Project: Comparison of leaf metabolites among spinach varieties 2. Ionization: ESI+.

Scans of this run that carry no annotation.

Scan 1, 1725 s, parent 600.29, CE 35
strong (>30%): 453.30
weak (<5%): 350.36 368.23

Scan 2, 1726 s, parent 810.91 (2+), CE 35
strong (>30%): 679.82 680.49 736.60
medium (5-30%): 665.88 666.56 722.61 737.42 787.87 788.69 793.19 1065.51 1164.57 1165.54 1221.58
weak (<5%): 727.62 794.09 801.71 994.45 1066.49 1166.46 1222.60

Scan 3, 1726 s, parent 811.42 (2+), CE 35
strong (>30%): 680.52 736.67 737.49
medium (5-30%): 666.14 679.86 722.72 723.46 787.89 788.60 793.14 794.13 801.77 1065.57 1066.56 1164.54 1165.54 1166.56 1222.69
weak (<5%): 308.17 666.96 727.75 728.58 1221.58

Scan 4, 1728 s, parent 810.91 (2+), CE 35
strong (>30%): 736.64
medium (5-30%): 666.09 679.84 680.55 722.58 727.74 737.46 788.14 793.28 1065.47 1164.55 1165.59 1221.61 1222.65
weak (<5%): 456.28 801.75 1066.55 1166.61

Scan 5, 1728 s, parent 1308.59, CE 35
strong (>30%): 661.52

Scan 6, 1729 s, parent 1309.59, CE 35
strong (>30%): 1278.58

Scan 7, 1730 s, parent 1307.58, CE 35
strong (>30%): 499.21

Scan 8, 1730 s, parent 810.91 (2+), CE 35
strong (>30%): 680.09 736.56
medium (5-30%): 665.86 666.49 680.99 722.66 737.54 788.14 793.65 801.83 1065.44 1164.56 1165.57 1221.51 1222.59
weak (<5%): 727.66 792.88 994.54 1066.51

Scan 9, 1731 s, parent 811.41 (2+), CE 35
strong (>30%): 680.17 736.39 737.03
medium (5-30%): 666.10 680.96 723.09 788.19 789.10 793.61 1066.53 1164.70 1165.58
weak (<5%): 722.33 727.82 728.62 737.94 801.95 994.36 995.55 1065.49 1166.58 1221.43 1222.62

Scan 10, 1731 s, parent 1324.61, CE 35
strong (>30%): 790.86

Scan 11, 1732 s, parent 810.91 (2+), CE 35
strong (>30%): 680.05 736.56
medium (5-30%): 666.11 722.64 727.62 737.42 788.10 793.58 1065.54 1164.60 1165.57 1221.51
weak (<5%): 680.88 792.84 801.85 994.41 995.58 1066.54 1222.62

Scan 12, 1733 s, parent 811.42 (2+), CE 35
strong (>30%): 680.41 736.76 737.54
medium (5-30%): 666.18 722.92 728.08 788.54 1164.56 1165.58 1166.51 1222.50
weak (<5%): 793.24 793.99 801.99 1065.59 1066.52
